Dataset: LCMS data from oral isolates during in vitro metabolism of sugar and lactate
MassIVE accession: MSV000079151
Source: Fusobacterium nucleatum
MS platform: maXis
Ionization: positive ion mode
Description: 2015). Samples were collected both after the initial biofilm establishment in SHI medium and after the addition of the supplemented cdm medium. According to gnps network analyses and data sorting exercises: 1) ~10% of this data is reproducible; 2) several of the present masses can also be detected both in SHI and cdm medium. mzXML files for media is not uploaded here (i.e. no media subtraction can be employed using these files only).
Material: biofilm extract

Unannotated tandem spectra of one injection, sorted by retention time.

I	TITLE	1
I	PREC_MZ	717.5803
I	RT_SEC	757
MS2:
153.0684: 103
174.9474: 87
184.0733: 999
185.0776: 107
192.9183: 87
234.9539: 116
243.1075: 109
261.2260: 102
280.3089: 94
308.2904: 100
315.1987: 92
354.8510: 105
505.3463: 107
575.5494: 111
577.5010: 89
577.5521: 245
578.5439: 129
578.5776: 152
623.3676: 96
699.5452: 96
714.5725: 140
717.5902: 196

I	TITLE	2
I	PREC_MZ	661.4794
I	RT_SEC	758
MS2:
146.9819: 127
226.9454: 104
252.2787: 115
253.2700: 117
265.2689: 140
270.2449: 119
303.2271: 148
306.3263: 127
341.2624: 110
406.1072: 102
439.8438: 98
491.3166: 98
575.5419: 104
591.4734: 93
593.4935: 100
617.6072: 110
628.4064: 134
646.6143: 138
647.5936: 125
659.4306: 95
659.9692: 110
661.4862: 999

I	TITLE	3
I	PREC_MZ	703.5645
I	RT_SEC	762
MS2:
106.9650: 106
124.9985: 168
155.0076: 96
165.1720: 114
167.9821: 129
184.0721: 999
185.0754: 86
218.9169: 83
226.9548: 242
256.2613: 94
280.2793: 85
294.9466: 106
341.3069: 83
344.7829: 81
561.5246: 228
563.5414: 140
564.5475: 85
568.8635: 91
570.8779: 133
634.5833: 99
664.6514: 96
703.5689: 301

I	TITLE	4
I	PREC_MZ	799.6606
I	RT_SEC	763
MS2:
124.9979: 144
146.9821: 126
155.0027: 104
184.0737: 999
200.9574: 111
239.2321: 118
282.2719: 118
345.2967: 115
372.9211: 102
380.2668: 104
382.1902: 98
395.9054: 102
420.9968: 109
552.5162: 122
597.2772: 100
664.8464: 109
718.1122: 107
724.4947: 109
755.1968: 104
796.4805: 100
796.5734: 168
799.6604: 196

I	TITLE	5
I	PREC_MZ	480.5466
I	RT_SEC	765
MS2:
119.0821: 50
123.1161: 51
194.9331: 35
242.2840: 62
243.9491: 46
256.2991: 48
259.2737: 36
262.9142: 42
268.8985: 46
277.9381: 45
295.1820: 52
343.0661: 63
392.2661: 49
410.8574: 43
435.3266: 54
439.3137: 42
460.3071: 41
477.3276: 67
477.7755: 58
478.3347: 101
478.4196: 50
480.5487: 999

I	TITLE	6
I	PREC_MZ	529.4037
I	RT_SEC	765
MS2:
150.1206: 79
163.1065: 107
250.2213: 81
306.8245: 79
326.9053: 81
328.9018: 100
336.9305: 81
362.9153: 72
375.9319: 105
381.3070: 98
394.9154: 83
419.3481: 120
439.2177: 50
439.4973: 52
457.3060: 59
464.0036: 74
464.1923: 94
490.2891: 72
491.3208: 72
510.4234: 107
526.0946: 53
529.4061: 999

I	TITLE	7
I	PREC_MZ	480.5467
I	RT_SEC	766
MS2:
177.0915: 40
184.0768: 36
202.1001: 37
210.1863: 36
216.9218: 52
229.1905: 38
242.2487: 35
242.2766: 33
244.9823: 69
256.2945: 38
264.2714: 32
270.3267: 40
314.1679: 56
353.2258: 38
397.8159: 40
422.3081: 36
431.3082: 40
464.5237: 31
477.3306: 40
478.3424: 35
478.5460: 36
480.5487: 999

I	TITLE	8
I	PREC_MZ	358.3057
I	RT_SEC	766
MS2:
132.0643: 89
167.0674: 113
182.1110: 65
184.0714: 103
208.2059: 109
208.8870: 81
288.9106: 103
294.3143: 113
301.2101: 59
317.2124: 89
320.3109: 81
341.3102: 61
342.8193: 71
351.8022: 139
356.3032: 93
358.3083: 999

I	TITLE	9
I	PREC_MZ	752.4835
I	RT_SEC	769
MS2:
146.9831: 206
164.0066: 420
184.0742: 206
217.9431: 108
221.2255: 106
226.9544: 106
230.1769: 108
269.9669: 104
393.8050: 120
417.9393: 106
478.8683: 114
480.2498: 120
574.5016: 106
607.4951: 126
612.5580: 114
687.6007: 132
694.5083: 122
709.5086: 166
711.5165: 130
748.6033: 124
749.5905: 242
752.4843: 999

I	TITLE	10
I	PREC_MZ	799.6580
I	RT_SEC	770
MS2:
125.0004: 98
137.1322: 89
175.9545: 181
184.0727: 999
185.0719: 129
200.9523: 153
226.9530: 136
270.9738: 98
337.9250: 115
352.9193: 89
385.8637: 89
414.8569: 89
475.3341: 98
522.6041: 101
535.4161: 96
592.5244: 91
730.9645: 103
732.9281: 91
734.8043: 94
777.5671: 112
796.5113: 98
799.6645: 167

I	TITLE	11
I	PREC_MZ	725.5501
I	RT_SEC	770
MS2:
135.1213: 57
146.9848: 67
174.9534: 60
217.1094: 67
226.9483: 77
259.9346: 56
263.2694: 69
264.2617: 88
265.2720: 59
280.2695: 74
302.9326: 57
365.1329: 56
419.2462: 63
446.1730: 60
491.7975: 67
542.4896: 327
543.4908: 238
544.5070: 60
588.5511: 66
632.9395: 56
666.4802: 84
725.5532: 999

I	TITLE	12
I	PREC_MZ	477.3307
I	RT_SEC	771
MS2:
107.0534: 157
135.0080: 137
147.0808: 154
149.0554: 157
196.9920: 115
221.1781: 148
226.9543: 151
240.2672: 95
242.2859: 171
256.3011: 126
256.9719: 151
276.9305: 109
346.7956: 126
369.8140: 109
371.7608: 126
433.3358: 126
447.1278: 106
474.3018: 165
475.2559: 109
475.3256: 739
475.4959: 137
477.3283: 999

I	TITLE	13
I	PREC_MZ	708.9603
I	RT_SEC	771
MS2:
125.0070: 159
135.0010: 140
184.0739: 672
185.0752: 259
200.9446: 120
243.9398: 145
324.2050: 108
342.0679: 104
380.9496: 96
396.8637: 100
420.8897: 122
495.4276: 102
517.3441: 169
562.5434: 96
565.5590: 106
582.3464: 116
640.8298: 102
661.9544: 104
704.5865: 114
705.5745: 275
706.5762: 248
708.9620: 999

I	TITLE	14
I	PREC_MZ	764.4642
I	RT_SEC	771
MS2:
164.0101: 321
184.0730: 999
185.0791: 300
200.9534: 163
226.9539: 142
263.2339: 145
311.2714: 152
342.3035: 147
378.9130: 152
442.2427: 155
453.1574: 150
599.9008: 197
627.5441: 216
636.9062: 158
701.8369: 158
730.4783: 247
730.9730: 237
730.9907: 168
731.4958: 208
760.5335: 145
762.5356: 305
762.5953: 954

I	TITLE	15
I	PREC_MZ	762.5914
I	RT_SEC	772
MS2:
146.9868: 99
166.9878: 89
184.0726: 999
185.0715: 94
200.9467: 99
226.9515: 165
234.0429: 87
254.2516: 89
270.9850: 90
287.9442: 85
296.9014: 83
420.8864: 90
423.2742: 94
424.8849: 83
430.9111: 97
552.9464: 99
578.9421: 90
726.5657: 89
728.0283: 89
741.7697: 111
758.5772: 153
760.5898: 137

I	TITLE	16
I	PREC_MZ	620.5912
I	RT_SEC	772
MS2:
125.9919: 826
190.9828: 350
249.9352: 356
264.2706: 669
265.2747: 466
269.9324: 424
274.9306: 350
289.9381: 439
311.9497: 392
314.9482: 382
330.9508: 387
331.9508: 800
373.9554: 350
393.9699: 711
415.9713: 356
455.9861: 528
475.9867: 795
477.9911: 868
540.0083: 999
554.8293: 371
558.0228: 424
604.5876: 455

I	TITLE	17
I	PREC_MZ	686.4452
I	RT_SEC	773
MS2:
126.1244: 39
150.1270: 52
171.1385: 58
200.9532: 50
216.9425: 46
244.1701: 58
280.8959: 42
288.9244: 46
327.2296: 41
389.2137: 38
396.8680: 47
397.9273: 41
481.8128: 49
508.9412: 57
601.4671: 48
645.0340: 49
645.4688: 45
657.1760: 42
671.5493: 47
683.3597: 56
684.3849: 43
686.4492: 999

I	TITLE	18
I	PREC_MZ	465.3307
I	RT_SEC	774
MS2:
135.0050: 180
223.0647: 164
225.0547: 213
226.9516: 121
242.2799: 144
258.9091: 95
270.9719: 147
336.1677: 82
399.2783: 151
427.2675: 128
427.8272: 223
442.3394: 134
446.2449: 164
458.7972: 82
463.1612: 118
463.3127: 344
463.3722: 65
465.3344: 999

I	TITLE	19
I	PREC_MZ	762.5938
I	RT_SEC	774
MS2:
120.9680: 107
129.9822: 103
150.1257: 136
158.9623: 149
183.1223: 120
184.0748: 999
185.0744: 111
226.9567: 225
228.9527: 118
320.2246: 126
329.0754: 113
488.9553: 118
561.5154: 113
563.5262: 113
623.4626: 103
686.9229: 103
692.8506: 105
703.5838: 105
725.5630: 115
759.5909: 111
760.5885: 193
762.5980: 367

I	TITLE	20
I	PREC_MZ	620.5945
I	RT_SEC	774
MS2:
109.1018: 346
217.1067: 346
226.9574: 363
243.9394: 346
247.9319: 357
252.2740: 374
264.2689: 826
331.9529: 524
340.2817: 413
356.9614: 357
393.9729: 608
413.9727: 385
455.9875: 575
457.9855: 385
477.9825: 764
527.8129: 407
540.0051: 999
540.0915: 357
541.0099: 407
558.0129: 486
580.9451: 430
618.5280: 380

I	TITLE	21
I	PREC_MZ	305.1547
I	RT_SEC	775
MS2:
134.9990: 98
249.8725: 91
264.1554: 105
287.2357: 78
289.1006: 130
305.1578: 999

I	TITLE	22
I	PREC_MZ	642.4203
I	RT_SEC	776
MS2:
154.9733: 586
162.1250: 773
200.9555: 626
247.2538: 599
255.2379: 640
264.2796: 680
282.2838: 999
283.2912: 800
287.9800: 693
438.8887: 626
464.9178: 693
471.1480: 680
554.8303: 693
591.5866: 599
617.9012: 759
621.5939: 719
621.6383: 906
632.4513: 933
639.4677: 680
639.9661: 693
640.4999: 973
640.6125: 773

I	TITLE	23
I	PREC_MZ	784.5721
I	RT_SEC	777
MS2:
120.9683: 100
135.0060: 172
146.9799: 123
150.1309: 121
151.1471: 100
184.0771: 999
252.8904: 87
289.1396: 99
308.8839: 92
353.3038: 120
438.3135: 92
483.3083: 92
543.5267: 87
546.8616: 94
578.9194: 92
579.8535: 87
598.5144: 94
601.5272: 99
666.5355: 144
725.5963: 102
781.5563: 147
784.5807: 202

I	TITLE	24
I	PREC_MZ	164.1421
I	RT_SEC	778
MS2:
96.9492: 77
116.0732: 93
120.0848: 80
133.0812: 72
134.0993: 439
135.1079: 999
136.1112: 146
144.8636: 47
148.0767: 71
148.1172: 152
149.0856: 74
149.1248: 420
150.1251: 100
162.1184: 55

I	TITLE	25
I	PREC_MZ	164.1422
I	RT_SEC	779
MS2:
118.0630: 54
120.0819: 120
131.0754: 63
134.0975: 496
134.1303: 61
134.1599: 43
135.1059: 999
136.0432: 43
136.1106: 69
146.0829: 117
148.1121: 93
149.0809: 100
149.1227: 372
150.1226: 114
162.1154: 124
162.1328: 73

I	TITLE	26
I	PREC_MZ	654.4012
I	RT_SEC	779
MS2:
148.9959: 94
226.9610: 84
244.9733: 97
262.1860: 84
265.2726: 111
290.8936: 118
297.2003: 89
312.9318: 98
333.1649: 87
369.1880: 98
371.9349: 86
387.1877: 81
517.8767: 86
581.4810: 79
595.1904: 79
600.8847: 81
620.4185: 788
620.9224: 999
621.4255: 160
621.9211: 303
651.4196: 136
652.4708: 128

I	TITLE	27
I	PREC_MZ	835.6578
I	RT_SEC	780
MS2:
173.0786: 182
184.0736: 972
185.0748: 252
200.9675: 190
209.0974: 140
226.9487: 220
336.9347: 147
380.9502: 275
509.9702: 140
523.6198: 145
652.6037: 742
653.5945: 385
654.6127: 245
655.6151: 202
666.4896: 147
726.5515: 152
776.5958: 250
777.5936: 252
780.6147: 145
832.7015: 222
833.6340: 140
835.6630: 999

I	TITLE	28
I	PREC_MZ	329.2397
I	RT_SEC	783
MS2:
111.1129: 105
210.1317: 156
268.1162: 61
284.0938: 77
285.2834: 114
286.2816: 94
286.3180: 127
313.1848: 125
327.2220: 103
329.2426: 999

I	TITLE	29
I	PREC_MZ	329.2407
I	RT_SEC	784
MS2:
175.1082: 83
190.9635: 69
219.8719: 103
261.1252: 119
286.2887: 131
287.3129: 80
301.1722: 69
313.1212: 46
327.1935: 103
327.2289: 129
329.2422: 999

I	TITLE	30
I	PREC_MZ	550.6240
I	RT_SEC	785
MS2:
134.9988: 118
173.0783: 148
184.8879: 120
217.0981: 158
218.9197: 128
254.2484: 123
256.2611: 150
265.9631: 148
289.1713: 105
297.1826: 110
298.3446: 220
299.3066: 153
301.1722: 128
344.7235: 105
348.2911: 160
358.2672: 203
455.3337: 118
502.4160: 163
534.4634: 123
543.3663: 125
548.5629: 123
550.6317: 999

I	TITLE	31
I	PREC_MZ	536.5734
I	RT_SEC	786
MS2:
265.9698: 91
270.9783: 114
280.2990: 97
282.2778: 87
283.2623: 92
284.2867: 81
311.2961: 74
332.8988: 77
336.9257: 89
351.3656: 74
400.9102: 74
466.2315: 109
477.2539: 86
493.3336: 71
512.3409: 82
532.8524: 95
533.3542: 620
533.8525: 156
533.9527: 77
534.3518: 94
534.4567: 84
536.5784: 999

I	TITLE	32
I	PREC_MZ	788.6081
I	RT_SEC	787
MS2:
124.9982: 78
135.0057: 71
146.9825: 95
150.1252: 86
158.9723: 79
184.0739: 999
185.0802: 125
201.0716: 71
242.9339: 74
341.2955: 67
366.9112: 87
378.9118: 75
424.9134: 75
474.9264: 71
542.4636: 86
652.9059: 100
666.5299: 75
716.9493: 83
735.8513: 84
785.4924: 80
786.5911: 112
788.6100: 294

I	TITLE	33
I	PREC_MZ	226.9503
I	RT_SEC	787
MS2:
100.0749: 999
125.9679: 461
138.9325: 938
143.9562: 799
157.0883: 952
183.0979: 830
184.1010: 814
184.1658: 522
184.2064: 922
208.1799: 876
210.1285: 783

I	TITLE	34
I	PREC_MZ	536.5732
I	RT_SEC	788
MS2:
95.0895: 475
173.1489: 407
200.1976: 434
203.0319: 324
265.9596: 586
270.9766: 379
282.2744: 310
284.2992: 613
303.1542: 386
323.9115: 358
359.7752: 407
467.3319: 358
476.3323: 351
495.9149: 365
510.3469: 365
520.4948: 379
532.8445: 400
533.3578: 958
533.4557: 324
533.8621: 999
534.3525: 407
534.7482: 338

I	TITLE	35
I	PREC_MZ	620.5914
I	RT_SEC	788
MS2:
144.9860: 366
158.9571: 304
162.9946: 290
207.1303: 361
226.9513: 409
250.9396: 347
264.2694: 714
270.0038: 290
271.9815: 347
329.9693: 314
339.2907: 319
391.9547: 300
413.9733: 790
414.9377: 304
415.9747: 347
477.9934: 999
540.0089: 890
558.0104: 495
617.4723: 323
617.6118: 457
618.3260: 371
618.6335: 333

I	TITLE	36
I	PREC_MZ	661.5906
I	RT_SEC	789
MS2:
95.0818: 278
107.9676: 314
158.9622: 293
207.1218: 330
239.9127: 278
252.2593: 360
264.2694: 350
275.8982: 273
278.9246: 330
337.1060: 273
357.2094: 288
360.2173: 304
377.2027: 288
410.1681: 273
421.9156: 324
523.4684: 268
573.3812: 386
592.4904: 293
644.6141: 304
659.4200: 813
659.4718: 628
661.5944: 999

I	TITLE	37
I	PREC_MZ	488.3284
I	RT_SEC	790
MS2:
133.0910: 31
135.0026: 28
158.9699: 29
175.9520: 37
217.9227: 26
226.9470: 28
233.1851: 32
246.9270: 25
285.9249: 29
349.9535: 25
351.1997: 64
352.9090: 26
381.2880: 28
421.4011: 29
445.3508: 42
449.3741: 30
450.1423: 27
465.3513: 26
481.3063: 27
485.3466: 28
486.3511: 31
488.3316: 999

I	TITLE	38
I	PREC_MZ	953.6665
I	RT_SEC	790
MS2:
189.0980: 46
226.9514: 89
310.9312: 46
316.0158: 56
317.9185: 55
336.9418: 57
405.8429: 48
424.9670: 58
435.3438: 70
482.5252: 56
486.5248: 49
494.5638: 58
522.5886: 57
540.7300: 56
582.8611: 50
660.6050: 48
710.5323: 47
743.4348: 58
784.5562: 47
809.6323: 56
832.7982: 53
953.6759: 999

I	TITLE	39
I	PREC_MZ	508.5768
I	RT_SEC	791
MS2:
126.0954: 98
145.0317: 78
158.9599: 90
162.9415: 82
218.9216: 67
226.1309: 90
226.9456: 67
244.9763: 107
271.2701: 72
284.3421: 72
287.9713: 76
314.8882: 93
343.0297: 64
350.3817: 78
395.8023: 79
452.5227: 84
465.3299: 72
466.3350: 68
467.9739: 76
492.5822: 87
506.3316: 81
508.5807: 999

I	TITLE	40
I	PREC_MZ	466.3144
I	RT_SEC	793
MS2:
135.0013: 139
158.9624: 80
198.1644: 61
242.2956: 80
243.9371: 56
258.0422: 57
265.9601: 69
288.1268: 70
333.9422: 74
338.3390: 56
343.2105: 78
397.2332: 97
408.6505: 58
417.8829: 73
425.2997: 86
452.0870: 56
462.4882: 80
463.3491: 68
464.2832: 62
464.3990: 53
464.4462: 65
466.3184: 999

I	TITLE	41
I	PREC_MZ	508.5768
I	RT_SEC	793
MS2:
158.9650: 57
197.9766: 74
200.9510: 70
219.0849: 55
226.9518: 102
256.2996: 110
270.9817: 65
273.0432: 43
285.3296: 47
354.9116: 65
381.3777: 45
433.4318: 46
439.8695: 57
442.8715: 52
445.7997: 55
465.3730: 55
490.5148: 48
492.5445: 57
505.3981: 56
505.5305: 51
506.5648: 53
508.5802: 999

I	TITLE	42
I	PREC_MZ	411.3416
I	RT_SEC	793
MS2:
107.9636: 98
158.9624: 94
184.8935: 102
186.2219: 63
216.9310: 106
239.1768: 107
244.1206: 119
264.2719: 115
265.2758: 106
270.9819: 96
278.1311: 47
283.2526: 121
309.2527: 70
323.2352: 94
366.2220: 59
370.8219: 90
409.2180: 88
411.3452: 999

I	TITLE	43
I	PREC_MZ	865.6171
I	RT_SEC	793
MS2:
146.9797: 74
158.9657: 50
184.0731: 55
200.9506: 42
219.9843: 47
226.9455: 39
227.9543: 41
343.2253: 51
385.8877: 45
430.8915: 42
487.9572: 54
543.4897: 63
595.9163: 41
607.5743: 42
611.4412: 41
642.5904: 40
671.3797: 42
693.8521: 44
725.7109: 44
863.5924: 57
863.7072: 48
865.6204: 999

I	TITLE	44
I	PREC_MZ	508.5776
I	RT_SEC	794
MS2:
114.0799: 74
129.9913: 42
134.0985: 57
155.0646: 73
239.1059: 66
256.3006: 73
283.2189: 52
283.9898: 51
284.3320: 55
300.1819: 39
305.9818: 48
354.9038: 38
360.3213: 44
447.3261: 54
465.3231: 73
465.3813: 54
469.3267: 45
484.3412: 61
492.5663: 39
506.3003: 43
506.5728: 90
508.5808: 999

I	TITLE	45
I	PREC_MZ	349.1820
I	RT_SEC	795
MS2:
120.0790: 105
150.1272: 145
158.9624: 102
164.1377: 119
214.9597: 100
264.2814: 145
266.2684: 83
301.0204: 105
317.1773: 83
345.9456: 76
347.1445: 93
347.2669: 138
349.1825: 999

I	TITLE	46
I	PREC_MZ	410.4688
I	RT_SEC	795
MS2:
121.0996: 73
135.0081: 56
184.0338: 61
184.0702: 97
214.2570: 146
215.1698: 62
222.9251: 82
254.2802: 76
264.2620: 118
273.9778: 71
279.2040: 94
301.1411: 97
303.3037: 73
312.1853: 62
352.1535: 87
382.1435: 67
395.3155: 64
408.3463: 182
410.4709: 999

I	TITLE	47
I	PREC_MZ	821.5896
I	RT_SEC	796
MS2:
98.9770: 53
130.9870: 51
184.0734: 111
212.0515: 47
226.9536: 50
323.1882: 45
361.3289: 50
365.1330: 44
438.9135: 66
464.2311: 50
479.2342: 64
481.3682: 48
481.5604: 44
483.3382: 49
495.2905: 44
504.3091: 47
577.5825: 57
642.6013: 44
682.7871: 45
817.6713: 47
819.6973: 90
821.5973: 999

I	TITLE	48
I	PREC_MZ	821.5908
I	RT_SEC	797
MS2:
146.9796: 120
150.1287: 233
159.1129: 115
184.0715: 321
200.9561: 117
270.9678: 126
336.9308: 109
353.3122: 107
482.5215: 117
543.5149: 115
546.0233: 115
549.8853: 122
586.4653: 113
610.8405: 105
638.5553: 113
676.6221: 105
718.8748: 105
734.5242: 128
751.5144: 113
775.5237: 132
817.6690: 204
821.5967: 999

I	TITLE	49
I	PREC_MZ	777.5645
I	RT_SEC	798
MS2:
85.9654: 45
107.9697: 55
150.1257: 51
164.0026: 44
184.0723: 188
186.1213: 70
200.9561: 47
217.9403: 47
259.9252: 49
296.2981: 44
403.9367: 49
421.9047: 47
437.2892: 51
443.2898: 45
563.4412: 44
569.3380: 48
606.4609: 48
687.4603: 54
700.6202: 51
725.5710: 45
774.5491: 58
777.5690: 999

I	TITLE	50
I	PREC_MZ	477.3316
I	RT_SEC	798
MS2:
134.9988: 87
152.9997: 106
184.8879: 208
226.9496: 175
228.2697: 147
242.2861: 185
252.8731: 71
270.9770: 243
271.3258: 158
271.8965: 73
360.7617: 95
361.3365: 71
362.8820: 91
412.3195: 95
435.3039: 106
459.3474: 77
461.3458: 87
474.3196: 104
475.2650: 139
475.3253: 486
475.8162: 96
477.3337: 999

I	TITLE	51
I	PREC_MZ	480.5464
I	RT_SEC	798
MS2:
151.1050: 60
153.0193: 64
158.9648: 44
228.2606: 50
242.2860: 53
254.2781: 51
256.3184: 55
275.9016: 48
277.9184: 46
286.9520: 49
287.2016: 50
328.8830: 51
395.2677: 43
436.3698: 51
447.3300: 61
463.3525: 42
464.4327: 47
477.3192: 69
477.4801: 55
478.3355: 159
478.9816: 50
480.5493: 999

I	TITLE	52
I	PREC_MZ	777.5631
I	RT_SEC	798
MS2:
135.0034: 69
136.1066: 66
146.9795: 67
184.0727: 66
198.9663: 85
200.9531: 117
216.9208: 95
226.9508: 149
280.1458: 67
306.1766: 86
327.2261: 71
336.9233: 67
383.9232: 72
441.2474: 105
495.5692: 65
505.8580: 67
576.5404: 79
639.9085: 71
774.5359: 85
775.5337: 147
775.6378: 66
777.5688: 999

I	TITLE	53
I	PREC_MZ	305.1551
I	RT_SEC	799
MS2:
105.0694: 53
121.0995: 52
161.0997: 41
238.2541: 60
238.9088: 45
238.9550: 38
263.1985: 52
281.2094: 38
292.2149: 43
303.1447: 63
303.1753: 24
305.1565: 999

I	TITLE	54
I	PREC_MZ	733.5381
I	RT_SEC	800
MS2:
97.1010: 46
132.9876: 46
134.0224: 40
184.0716: 118
217.1506: 40
270.9773: 40
280.2690: 49
362.9345: 42
459.8847: 46
465.3295: 46
494.5600: 42
582.8751: 40
588.5427: 59
590.5497: 56
591.5298: 91
591.5684: 91
592.5874: 75
644.5991: 41
729.5699: 49
730.5795: 63
731.4418: 52
733.5416: 999

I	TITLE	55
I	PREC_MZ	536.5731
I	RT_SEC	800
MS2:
135.0011: 86
240.2735: 80
245.1911: 69
264.2715: 74
265.9633: 64
270.3104: 78
270.9783: 82
283.2690: 87
284.2935: 155
285.2947: 74
296.9149: 74
336.9160: 64
493.3248: 108
496.3319: 61
500.7534: 72
513.9910: 68
519.5059: 67
519.5603: 61
520.5600: 80
533.2953: 72
533.4838: 77
536.5764: 999

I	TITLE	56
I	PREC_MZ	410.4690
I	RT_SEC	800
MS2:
142.1176: 113
147.0085: 73
158.1078: 120
160.1236: 83
162.0459: 56
184.0699: 181
216.9278: 66
218.1988: 88
224.1747: 143
240.1933: 126
264.2683: 83
265.2657: 105
285.2420: 70
296.2055: 79
296.8978: 64
309.1613: 68
315.9095: 70
324.3306: 71
343.9110: 71
344.1546: 115
372.2216: 134
410.4693: 999

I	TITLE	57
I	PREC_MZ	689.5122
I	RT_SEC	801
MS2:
135.0038: 47
137.1277: 61
146.9821: 66
150.1222: 53
158.9675: 56
181.9474: 52
226.9499: 100
244.9826: 53
270.9762: 117
339.2804: 50
358.2298: 54
362.9045: 51
407.2797: 46
513.9509: 46
549.4769: 46
622.3304: 50
686.4394: 52
686.8120: 63
686.9910: 52
687.4288: 75
687.5278: 62
689.5176: 999

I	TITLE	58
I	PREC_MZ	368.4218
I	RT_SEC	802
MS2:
98.9237: 94
135.0058: 67
175.9574: 62
184.8853: 89
226.9517: 61
231.1928: 85
243.9464: 112
268.2629: 71
287.1142: 56
301.2036: 82
308.8503: 68
351.8138: 89
353.3572: 58
366.1404: 181
368.4252: 999

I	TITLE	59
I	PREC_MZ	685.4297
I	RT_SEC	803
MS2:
150.1292: 349
151.1322: 95
184.0772: 107
200.9478: 90
253.0950: 87
270.9886: 84
293.3154: 102
330.2069: 124
410.8504: 82
411.0400: 94
451.3766: 99
480.5387: 84
616.5729: 135
617.5012: 277
617.5739: 192
618.5197: 160
618.5734: 94
639.4869: 85
674.7930: 97
682.4817: 124
683.4423: 85
685.4321: 999

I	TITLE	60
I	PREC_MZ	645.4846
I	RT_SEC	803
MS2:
135.0071: 110
150.1259: 64
189.1667: 56
226.9550: 61
271.1721: 65
284.9098: 65
312.2138: 70
362.2442: 95
367.3199: 54
373.1597: 77
375.9946: 56
377.9808: 57
381.2574: 55
440.9682: 55
492.3107: 79
556.4203: 58
601.4728: 56
611.9611: 58
612.3953: 70
643.4809: 153
643.5413: 76
645.4896: 999

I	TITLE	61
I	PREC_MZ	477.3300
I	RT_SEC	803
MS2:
107.0474: 136
137.0043: 144
156.9839: 122
158.9600: 166
184.8866: 160
200.9577: 144
270.3141: 169
270.9795: 681
341.0609: 160
342.8753: 196
364.8904: 147
368.9084: 144
409.3470: 125
438.3684: 169
443.4206: 125
445.3001: 127
445.3337: 188
460.3296: 138
465.8371: 172
475.3262: 792
475.4001: 127
477.3321: 999

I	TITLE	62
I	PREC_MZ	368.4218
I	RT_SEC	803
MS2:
107.9678: 98
135.1216: 107
147.1125: 92
243.9373: 111
264.2658: 96
266.9771: 83
272.2613: 92
301.2142: 69
312.0486: 42
321.1277: 96
322.1485: 63
368.4254: 999

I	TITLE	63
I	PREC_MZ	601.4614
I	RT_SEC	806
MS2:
132.9829: 95
135.0033: 104
150.1317: 113
151.1098: 100
183.1033: 95
184.8823: 99
200.9728: 104
316.1959: 86
317.1734: 91
329.0643: 88
362.9191: 95
388.8875: 93
394.9075: 95
464.3467: 108
491.9122: 95
497.3875: 115
558.5500: 222
559.5406: 111
598.3273: 109
599.3802: 93
599.4662: 106
601.4625: 999
